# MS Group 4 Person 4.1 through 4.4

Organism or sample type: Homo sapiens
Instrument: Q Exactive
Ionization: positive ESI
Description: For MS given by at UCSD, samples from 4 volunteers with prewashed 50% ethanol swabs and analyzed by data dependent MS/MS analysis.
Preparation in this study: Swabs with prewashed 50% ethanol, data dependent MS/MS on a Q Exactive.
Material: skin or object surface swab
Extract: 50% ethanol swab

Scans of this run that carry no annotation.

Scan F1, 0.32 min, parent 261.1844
116.0540 : 3.16
149.0233 : 31.76
150.0279 : 3.15
205.1246 : 8.65
246.1442 : 1.91
261.1847 : 100.00

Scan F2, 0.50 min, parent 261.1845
105.9704 : 1.57
116.0538 : 2.71
125.0012 : 1.61
131.0516 : 1.48
146.9534 : 1.64
149.0232 : 23.03
150.0278 : 1.93
205.1083 : 1.79
205.1255 : 9.25
261.1847 : 100.00

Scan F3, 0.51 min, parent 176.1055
88.9690 : 18.42
90.9491 : 13.39
91.0557 : 14.82
106.9932 : 10.52
107.9520 : 11.09
113.9652 : 13.42
114.9720 : 18.98
118.0865 : 78.27
119.0493 : 62.79
125.0027 : 30.98
125.9627 : 24.44
128.9509 : 100.00
131.9745 : 22.25
135.9454 : 49.71
146.9612 : 91.06
153.9560 : 46.58
158.9635 : 20.12
172.9548 : 34.50

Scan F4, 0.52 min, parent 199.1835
88.9689 : 12.37
100.0762 : 15.59
113.9641 : 15.97
114.9719 : 18.25
125.9612 : 17.98
128.9525 : 100.00
131.9744 : 25.59
135.9454 : 37.06
146.9613 : 78.86
153.9581 : 32.81
155.9746 : 45.73
156.9846 : 14.34
158.9635 : 40.04
159.9692 : 19.78
176.9745 : 18.97
177.9562 : 43.36
194.9434 : 31.76
199.1807 : 31.47

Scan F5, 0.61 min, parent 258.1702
81.0709 : 9.90
123.1170 : 27.32
140.0681 : 48.00
141.0733 : 6.04
180.8906 : 5.23
195.8789 : 3.24
197.8938 : 15.50
208.8855 : 3.47
213.8879 : 3.12
215.9051 : 15.31
217.9619 : 4.78
223.8727 : 3.91
226.8965 : 4.49
234.9546 : 3.08
236.8792 : 3.25
253.8804 : 24.30
254.8905 : 3.88
258.1700 : 100.00

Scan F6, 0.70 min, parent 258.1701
81.0711 : 3.03
84.0823 : 1.70
116.0298 : 1.34
123.1171 : 26.07
140.0700 : 35.25
140.1444 : 3.70
141.0733 : 7.05
180.8898 : 2.57
189.0089 : 2.15
194.9444 : 2.33
197.8931 : 3.75
215.9034 : 5.80
217.9620 : 7.10
234.9551 : 6.57
236.8828 : 1.95
253.8854 : 8.14
258.1697 : 100.00

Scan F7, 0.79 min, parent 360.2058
81.0710 : 3.49
102.0917 : 100.00
123.1179 : 7.07
128.1082 : 3.63
180.9404 : 2.91
203.0571 : 6.15
220.0842 : 4.94
239.1823 : 3.69
260.1128 : 35.86
360.2014 : 63.82

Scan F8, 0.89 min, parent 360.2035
81.0708 : 2.75
84.0819 : 4.20
99.0454 : 3.27
102.0916 : 67.58
123.1186 : 14.94
128.9320 : 2.88
131.0615 : 2.99
143.0359 : 2.43
145.0499 : 2.27
203.0580 : 11.45
220.0816 : 17.61
236.2309 : 2.72
260.1123 : 63.62
261.1199 : 4.57
321.7472 : 2.45
338.8608 : 2.55
360.2012 : 100.00

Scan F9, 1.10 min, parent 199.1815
83.0508 : 11.00
88.9700 : 14.59
100.0774 : 16.39
102.0930 : 66.41
107.9521 : 10.56
114.9734 : 15.28
125.0045 : 19.49
125.9628 : 12.17
128.9527 : 100.00
135.9474 : 35.38
146.9635 : 75.39
153.9560 : 24.95
155.9771 : 14.23
158.9637 : 39.28
176.9745 : 13.20
177.9592 : 14.56
194.9468 : 30.62
199.1838 : 33.01

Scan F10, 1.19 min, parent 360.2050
81.0711 : 3.88
84.0820 : 3.40
102.0918 : 100.00
103.0963 : 3.43
123.1185 : 18.79
128.1081 : 2.20
151.8696 : 1.83
264.7795 : 2.09
360.2015 : 38.28

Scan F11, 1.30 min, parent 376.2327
84.0820 : 4.88
102.0917 : 73.68
103.9306 : 4.43
103.9621 : 3.96
123.1179 : 6.52
186.0784 : 20.31
204.0893 : 8.91
244.1201 : 7.03
258.1356 : 15.03
259.1380 : 4.77
276.1479 : 28.71
376.2322 : 100.00

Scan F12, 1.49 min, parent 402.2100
108.9441 : 4.92
119.0750 : 5.49
123.1180 : 13.42
131.9695 : 6.69
135.0501 : 5.77
140.0689 : 6.60
145.0504 : 6.60
202.1071 : 100.00
203.1119 : 7.01
402.2133 : 41.50

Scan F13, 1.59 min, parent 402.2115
81.0711 : 4.24
84.0822 : 4.40
102.0924 : 4.32
123.1183 : 19.63
145.0509 : 15.99
162.0773 : 3.44
202.1075 : 100.00
203.1133 : 15.55
402.2114 : 47.75

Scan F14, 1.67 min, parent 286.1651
86.0607 : 52.39
88.1176 : 4.88
97.0662 : 6.30
99.9138 : 5.25
100.0770 : 32.20
112.0770 : 6.59
119.0485 : 5.43
123.1180 : 7.68
168.1382 : 100.00
169.1437 : 17.97
208.8852 : 5.69
251.7495 : 4.88
286.1652 : 77.98

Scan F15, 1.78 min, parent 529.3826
84.0819 : 3.92
102.0917 : 68.55
123.1185 : 9.39
127.1716 : 2.46
128.1085 : 2.93
140.0698 : 8.62
146.1176 : 44.95
147.1223 : 1.97
172.0126 : 2.16
172.1353 : 2.03
184.1721 : 8.55
246.1362 : 2.20
321.7907 : 2.05
346.2280 : 2.44
429.3042 : 2.29
529.3842 : 100.00

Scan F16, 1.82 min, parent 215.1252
83.0863 : 1.02
84.9609 : 1.78
85.9263 : 0.79
95.0870 : 1.07
107.0864 : 1.50
116.1082 : 0.86
123.1181 : 1.08
125.0972 : 1.73
130.8474 : 0.99
144.0349 : 0.90
157.0280 : 6.12
157.9340 : 0.92
158.1187 : 1.74
176.9399 : 3.67
192.9506 : 4.53
193.9504 : 4.74
194.9521 : 1.22
215.1252 : 100.00

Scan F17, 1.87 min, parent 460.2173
81.0712 : 8.70
84.0820 : 5.21
99.0450 : 4.47
102.0925 : 10.04
123.1187 : 55.86
145.0516 : 31.98
162.0782 : 5.69
202.1106 : 80.81
202.8377 : 5.00
203.0586 : 25.32
203.1136 : 6.68
207.2221 : 5.00
225.9525 : 4.32
260.1175 : 96.48
261.1215 : 25.39
394.2256 : 5.41
460.2167 : 100.00

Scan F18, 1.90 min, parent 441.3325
81.0711 : 3.84
84.0818 : 4.71
102.0917 : 100.00
103.0961 : 6.18
123.1184 : 12.41
128.1089 : 11.18
140.1451 : 16.58
184.1712 : 5.86
254.2073 : 2.89
258.1744 : 5.54
441.3322 : 88.18

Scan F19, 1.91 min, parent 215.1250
80.9491 : 2.30
81.0715 : 1.90
84.9610 : 8.65
87.0452 : 1.86
122.0912 : 3.57
155.0714 : 2.24
156.1030 : 2.61
157.0277 : 9.69
162.1315 : 1.90
173.0828 : 2.42
174.1154 : 4.22
174.7861 : 2.18
176.9403 : 2.14
192.9511 : 9.97
193.9481 : 14.42
198.1516 : 2.74
204.9355 : 2.39
215.1252 : 100.00

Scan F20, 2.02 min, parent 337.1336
123.1181 : 1.17
134.0918 : 5.46
143.0961 : 1.29
161.1010 : 100.00
162.1048 : 10.08
205.0908 : 82.62
206.0944 : 9.60
337.1353 : 10.13

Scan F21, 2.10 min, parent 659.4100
84.0819 : 7.28
102.0917 : 100.00
103.0957 : 4.14
118.0874 : 8.14
123.1184 : 16.89
128.1082 : 4.02
187.0444 : 3.92
187.0617 : 5.08
244.1206 : 4.99
258.1375 : 15.38
276.1461 : 14.38
358.2280 : 5.84
385.2755 : 8.07
653.8694 : 4.08
659.4115 : 56.35

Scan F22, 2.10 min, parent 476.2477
81.0710 : 4.27
84.0819 : 3.67
102.0928 : 12.48
115.0404 : 4.54
123.1169 : 33.91
159.0651 : 20.98
202.1094 : 3.95
216.1227 : 100.00
217.1295 : 14.09
226.2468 : 3.07
244.1006 : 2.95
244.1223 : 13.94
262.1326 : 12.18
263.1349 : 2.96
362.6666 : 3.06
369.3922 : 3.38
444.2339 : 3.74
476.2481 : 34.94

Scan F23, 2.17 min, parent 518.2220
81.0711 : 6.77
102.0925 : 5.51
118.0877 : 16.17
123.1185 : 28.59
124.1211 : 3.71
130.9913 : 3.92
202.1095 : 4.68
203.0579 : 22.73
220.0844 : 5.68
238.1520 : 3.28
260.1124 : 100.00
261.1190 : 13.29
271.1196 : 3.84
315.0003 : 13.07
315.2520 : 3.52
518.2260 : 34.94

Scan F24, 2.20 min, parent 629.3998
81.0712 : 3.15
84.0820 : 8.17
102.0917 : 100.00
103.0960 : 3.30
123.1185 : 13.93
128.1085 : 6.35
157.9867 : 1.51
184.1722 : 7.07
202.1089 : 1.90
230.8794 : 1.47
246.1371 : 7.54
446.2453 : 8.30
447.2444 : 1.70
492.9996 : 1.57
629.4005 : 66.94

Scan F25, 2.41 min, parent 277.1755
81.0670 : 5.40
81.0713 : 26.15
84.0819 : 12.28
99.0453 : 25.95
102.0923 : 6.51
123.1184 : 63.09
145.0496 : 49.15
149.0233 : 100.00
159.0675 : 31.91
171.1254 : 96.44
202.1099 : 38.13
213.9226 : 51.66
216.1246 : 13.84
231.9357 : 7.38
235.1735 : 8.23
254.9129 : 9.92
258.1737 : 29.25
272.9246 : 8.72

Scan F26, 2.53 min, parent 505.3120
83.0866 : 4.21
84.0820 : 3.61
85.0662 : 3.37
90.0835 : 3.23
99.0451 : 3.93
101.0608 : 4.03
123.1175 : 6.44
140.0701 : 3.72
145.0507 : 6.57
184.1728 : 4.20
202.1105 : 25.59
302.2015 : 3.67
358.2253 : 8.04
405.2226 : 25.61
406.2334 : 6.33
505.3112 : 100.00

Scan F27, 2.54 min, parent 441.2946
81.0713 : 1.31
84.0820 : 5.07
90.9777 : 3.02
102.0917 : 100.00
103.0962 : 6.06
123.1185 : 5.82
128.1087 : 5.13
140.0694 : 1.52
140.1069 : 29.27
140.1443 : 2.18
141.1115 : 1.78
158.1191 : 2.27
172.2005 : 1.25
184.1720 : 7.06
192.1357 : 1.49
230.8528 : 1.10
258.1359 : 1.80
441.2943 : 54.98

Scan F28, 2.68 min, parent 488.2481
81.0712 : 16.31
84.0818 : 7.28
99.0450 : 12.19
101.0247 : 4.97
102.0929 : 23.24
123.1184 : 42.48
129.0557 : 6.01
140.0697 : 4.99
173.0832 : 21.86
203.0567 : 6.41
230.1384 : 100.00
231.1454 : 14.55
260.1124 : 84.47
261.1193 : 4.02
288.1483 : 17.79
488.2482 : 65.19

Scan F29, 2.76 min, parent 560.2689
81.0711 : 16.31
84.0818 : 8.84
99.0454 : 5.53
102.0927 : 13.31
115.0400 : 4.76
123.1170 : 47.14
124.1219 : 3.45
145.0495 : 45.58
159.0653 : 30.74
202.1071 : 17.10
216.1229 : 100.00
217.1295 : 11.61
288.9238 : 3.25
346.1491 : 51.46
347.1589 : 11.82
360.1632 : 17.97
361.1690 : 4.30
560.2683 : 66.80

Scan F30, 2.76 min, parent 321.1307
81.0713 : 5.07
97.0659 : 2.81
102.0926 : 6.20
123.1179 : 3.83
255.0617 : 16.47
259.0476 : 4.34
321.1308 : 100.00

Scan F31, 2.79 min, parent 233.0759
84.9608 : 4.20
88.0229 : 12.74
99.9885 : 23.60
102.9710 : 3.20
117.9975 : 24.16
118.0876 : 4.23
123.1178 : 4.73
136.0089 : 4.43
139.0779 : 3.23
188.9694 : 3.81
206.9812 : 14.17
211.9431 : 3.94
211.9859 : 5.51
215.0682 : 5.59
233.0759 : 100.00

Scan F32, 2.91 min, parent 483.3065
84.0818 : 4.15
102.0917 : 100.00
103.0964 : 2.88
123.1183 : 14.49
140.0698 : 3.31
166.1442 : 2.42
182.1191 : 4.03
184.1712 : 2.36
202.1099 : 2.60
239.0228 : 2.87
483.3061 : 50.44

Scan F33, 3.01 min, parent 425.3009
81.0712 : 5.42
84.0821 : 4.51
86.0613 : 1.79
89.1207 : 1.03
90.9781 : 5.65
97.0657 : 1.65
116.9611 : 1.17
123.1184 : 16.91
140.0699 : 1.54
140.1433 : 19.59
141.1482 : 1.68
168.1401 : 1.81
202.1087 : 2.33
220.9366 : 2.49
265.2454 : 1.12
286.1686 : 4.39
326.2000 : 2.35
425.3007 : 100.00

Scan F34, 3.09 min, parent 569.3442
81.0712 : 13.29
84.0819 : 4.14
86.0611 : 3.48
100.0770 : 4.46
102.0924 : 7.89
123.1170 : 64.31
124.1218 : 3.43
140.1455 : 2.47
145.0517 : 10.46
168.1408 : 12.71
202.1073 : 44.58
203.1131 : 4.68
369.1957 : 6.68
369.2377 : 100.00
370.2416 : 28.25
557.0987 : 2.95
563.8821 : 2.76
569.3422 : 85.45

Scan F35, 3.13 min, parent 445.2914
83.0866 : 4.84
102.0924 : 9.54
117.0563 : 4.05
123.1182 : 17.70
133.0648 : 29.76
133.8726 : 3.92
140.0694 : 7.06
140.1434 : 30.08
149.0605 : 11.98
157.0683 : 4.19
184.1030 : 4.13
202.1100 : 6.38
215.0544 : 6.21
258.1740 : 19.35
445.2906 : 100.00

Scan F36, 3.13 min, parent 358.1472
81.0711 : 3.32
83.0869 : 24.45
100.0404 : 5.05
101.0612 : 14.05
102.0928 : 19.54
107.0866 : 3.35
115.0401 : 5.19
123.1185 : 13.64
139.0747 : 16.97
155.0313 : 100.00
156.0368 : 4.96
179.1040 : 48.10
180.1091 : 4.64
202.1100 : 4.58
311.1461 : 86.72
312.1552 : 13.90
313.1289 : 5.29
358.1467 : 89.79

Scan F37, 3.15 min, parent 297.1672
81.8683 : 2.41
95.0480 : 2.96
97.0659 : 2.65
99.0450 : 3.22
123.0428 : 4.90
123.1180 : 5.11
133.0648 : 100.00
134.0696 : 10.48
135.0811 : 2.57
143.0952 : 3.87
147.1186 : 4.00
151.0770 : 2.78
165.0896 : 3.64
181.0859 : 16.53
183.0645 : 10.16
232.9322 : 18.52
246.8954 : 2.69
250.9436 : 15.80

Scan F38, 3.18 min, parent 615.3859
81.0712 : 7.04
84.0819 : 7.89
100.0765 : 4.93
102.0928 : 9.29
123.1101 : 4.75
123.1184 : 26.49
159.0668 : 10.57
200.1663 : 5.42
202.1102 : 5.47
216.1264 : 100.00
217.1289 : 5.68
242.1404 : 5.51
401.2723 : 22.45
410.7018 : 5.07
615.3860 : 55.71

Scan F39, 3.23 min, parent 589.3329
81.0709 : 6.67
102.0926 : 14.78
121.9838 : 3.36
123.1184 : 43.29
145.0514 : 18.58
202.1071 : 100.00
203.1129 : 15.43
228.1249 : 5.58
274.8230 : 3.77
284.1915 : 3.92
389.2282 : 25.66
390.2354 : 5.28
446.8878 : 4.11
589.3306 : 63.43

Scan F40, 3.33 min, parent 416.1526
83.0502 : 1.91
83.0868 : 2.87
88.9119 : 1.56
101.0608 : 3.61
123.1180 : 4.03
140.0700 : 2.05
168.0410 : 2.47
176.2282 : 1.89
179.1054 : 3.09
202.1095 : 2.34
213.0368 : 100.00
214.0433 : 8.45
214.0891 : 1.73
282.1272 : 1.87
369.1520 : 15.83
370.1607 : 7.20
416.1523 : 32.81

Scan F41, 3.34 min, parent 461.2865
101.0608 : 5.73
123.1177 : 14.79
133.0649 : 42.75
140.0691 : 6.91
140.1452 : 25.22
149.0506 : 7.37
149.0598 : 36.74
156.1408 : 19.65
258.1739 : 27.37
268.9143 : 5.33
300.1808 : 5.22
313.8697 : 4.64
340.2537 : 6.59
372.3525 : 5.86
429.2697 : 22.03
439.1224 : 5.19
452.5479 : 5.73
461.2847 : 100.00

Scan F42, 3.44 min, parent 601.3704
81.0711 : 3.17
84.0823 : 7.45
102.0931 : 100.00
103.0962 : 2.85
106.9244 : 1.71
118.0878 : 1.81
123.1188 : 11.90
124.1219 : 2.07
128.1076 : 2.19
140.0699 : 1.55
145.0513 : 2.89
200.1670 : 6.01
202.1099 : 1.82
218.1048 : 1.70
300.1883 : 1.86
514.8924 : 1.65
601.3698 : 58.98

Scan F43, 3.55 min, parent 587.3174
81.0713 : 10.62
84.0821 : 7.76
102.0919 : 8.11
107.0870 : 6.06
115.0406 : 5.49
123.1185 : 28.32
124.1220 : 4.36
125.0977 : 23.95
159.0652 : 17.96
202.1104 : 28.83
203.1120 : 3.16
216.1228 : 100.00
217.1264 : 11.41
242.1420 : 4.71
326.1954 : 15.06
373.1967 : 36.67
374.2079 : 9.04
587.3163 : 49.61

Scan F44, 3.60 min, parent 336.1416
81.0709 : 1.55
85.0462 : 1.58
99.0447 : 1.59
102.0927 : 2.12
122.0980 : 8.75
123.1178 : 4.70
125.0967 : 1.80
138.1288 : 2.08
149.0723 : 2.57
154.0814 : 2.74
214.0321 : 32.93
271.9883 : 1.56
273.1032 : 2.99
279.1606 : 1.65
291.1160 : 8.25
296.1522 : 2.04
319.7643 : 1.61
336.1414 : 100.00

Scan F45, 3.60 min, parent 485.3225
81.0710 : 3.16
84.0820 : 6.35
95.8590 : 2.73
102.0916 : 100.00
103.0959 : 2.90
123.1185 : 17.44
124.9662 : 2.67
128.1081 : 2.79
138.1295 : 19.74
140.0684 : 21.77
184.1714 : 6.52
195.8159 : 3.20
201.0950 : 3.20

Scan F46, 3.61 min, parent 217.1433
81.0709 : 10.33
83.0867 : 11.35
92.0537 : 7.80
93.0711 : 21.16
95.0866 : 16.72
97.0661 : 22.91
107.0871 : 22.21
111.1182 : 8.51
135.1171 : 93.51
136.1213 : 10.54
153.1292 : 47.26
154.9429 : 7.42
163.1143 : 7.56
172.9545 : 31.67
194.9431 : 45.82
203.1452 : 7.24
212.9547 : 10.82
217.1469 : 100.00

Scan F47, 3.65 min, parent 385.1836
81.0712 : 25.00
84.0819 : 10.55
102.0917 : 100.00
106.0017 : 6.82
116.8747 : 6.01
123.0433 : 36.04
123.1187 : 51.22
137.0590 : 24.30
145.0509 : 9.22
177.0773 : 8.31
177.0919 : 29.00
193.1407 : 8.04
197.0798 : 9.43
202.1104 : 37.28
216.1256 : 10.44
237.1127 : 6.23
239.1284 : 7.03
260.1169 : 7.54

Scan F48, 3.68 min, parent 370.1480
89.0608 : 5.20
102.0927 : 6.26
123.0428 : 9.69
123.1185 : 15.17
124.0874 : 25.07
135.0426 : 10.55
151.0740 : 12.08
155.0314 : 68.80
183.0647 : 4.53
191.1043 : 63.96
192.1098 : 14.54
202.1100 : 11.91
238.1046 : 100.00
239.1102 : 11.26
255.1214 : 9.84
323.1525 : 44.97
324.1537 : 6.34
370.1470 : 38.45

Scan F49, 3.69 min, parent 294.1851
81.0709 : 10.44
84.0820 : 9.80
90.9771 : 100.00
102.0929 : 29.71
121.1022 : 9.08
123.0428 : 8.01
123.0818 : 11.28
123.1184 : 32.67
133.0660 : 9.34
143.0952 : 11.55
145.0506 : 9.17
158.9642 : 43.68
193.1410 : 24.16
202.1105 : 44.80
205.0363 : 13.59
249.0274 : 48.49
272.0413 : 63.28
294.1887 : 11.91

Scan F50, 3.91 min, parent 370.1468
81.0711 : 7.78
123.0433 : 6.47
123.0822 : 3.97
123.1170 : 38.26
124.0885 : 31.74
143.0950 : 6.00
149.0731 : 4.41
154.0810 : 4.25
181.0858 : 14.98
183.0276 : 11.63
201.0368 : 100.00
202.0436 : 4.10
202.1101 : 12.59
264.9670 : 4.08
305.1407 : 6.31
323.1466 : 69.38
324.1536 : 7.62
370.1470 : 61.04

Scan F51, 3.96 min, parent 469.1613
81.0710 : 14.48
102.0916 : 100.00
123.1096 : 9.49
123.1183 : 38.02
140.0697 : 32.61
197.8008 : 7.99
296.1161 : 8.50
361.9349 : 8.59
408.8867 : 9.57

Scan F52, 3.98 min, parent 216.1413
80.9492 : 8.41
83.0867 : 2.44
92.0540 : 11.67
130.0334 : 2.64
149.8569 : 1.90
157.0161 : 1.85
157.0279 : 10.52
175.0175 : 2.94
176.1467 : 13.39
194.9434 : 13.75
216.1413 : 100.00

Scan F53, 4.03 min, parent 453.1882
140.0698 : 1.16
301.1442 : 1.24
306.2840 : 1.22
313.7422 : 1.07
413.2657 : 12.15
414.2777 : 1.78
453.1879 : 100.00

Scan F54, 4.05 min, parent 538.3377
81.0709 : 3.41
90.9647 : 1.74
102.0927 : 3.38
123.1171 : 28.00
124.1213 : 3.08
195.1403 : 6.74
298.2053 : 10.91
338.1950 : 4.17
338.2323 : 100.00
339.2362 : 26.93
364.2520 : 3.65
424.0814 : 2.14
538.3374 : 50.00

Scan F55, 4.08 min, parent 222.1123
93.0712 : 21.96
113.9640 : 58.74
119.0494 : 43.70
121.0664 : 17.42
131.9743 : 26.73
137.9657 : 14.73
141.9585 : 49.17
149.0235 : 27.27
155.9745 : 97.12
156.9826 : 36.87
159.9691 : 75.68
163.0410 : 22.20
165.0568 : 30.54
174.9955 : 17.72
177.9563 : 65.97
178.1225 : 39.40
200.9724 : 100.00
222.1159 : 90.77

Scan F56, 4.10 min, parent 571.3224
81.0712 : 5.74
84.0816 : 2.62
102.0928 : 2.54
123.1169 : 22.25
140.0695 : 2.56
145.0496 : 15.69
162.0785 : 2.17
202.1072 : 100.00
203.1110 : 11.57
228.1253 : 3.49
246.9107 : 1.47
250.1540 : 1.37
284.1868 : 1.79
306.8326 : 1.59
371.2234 : 2.04
443.1494 : 2.00
571.3206 : 28.20

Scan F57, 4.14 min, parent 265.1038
97.1167 : 42.49
123.1185 : 50.12
219.0920 : 70.75
220.9082 : 57.21
237.1024 : 100.00

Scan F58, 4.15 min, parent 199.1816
83.0866 : 6.82
88.9698 : 15.95
100.0761 : 31.47
107.9519 : 8.48
114.9718 : 24.84
125.0028 : 21.12
125.9627 : 11.60
128.9509 : 100.00
135.9454 : 35.62
140.0484 : 8.18
146.9613 : 86.18
153.9559 : 30.69
155.9764 : 7.21
158.0047 : 7.73
158.1561 : 11.70
158.9613 : 43.77
176.9742 : 22.13
199.1804 : 49.85

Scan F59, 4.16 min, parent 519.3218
84.0820 : 6.93
95.0868 : 5.63
100.0769 : 9.33
102.0923 : 13.49
123.1184 : 18.08
124.1132 : 9.45
125.0968 : 5.38
136.0523 : 58.98
138.0511 : 5.46
184.1713 : 7.17
202.1079 : 34.81
302.1984 : 8.67
356.2338 : 8.20
383.2589 : 7.06
419.2373 : 25.34
421.2322 : 6.02
483.3503 : 20.04
519.3193 : 100.00

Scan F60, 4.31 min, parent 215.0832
80.9490 : 2.53
81.0711 : 1.35
83.0864 : 1.96
90.9784 : 1.27
91.0555 : 2.80
95.0506 : 22.34
95.0869 : 5.74
97.9014 : 1.45
100.1136 : 1.55
116.0540 : 1.68
123.0809 : 1.45
157.0262 : 10.97
159.0205 : 100.00
160.0244 : 3.84
173.0632 : 6.99
182.0687 : 11.42
185.0717 : 1.57
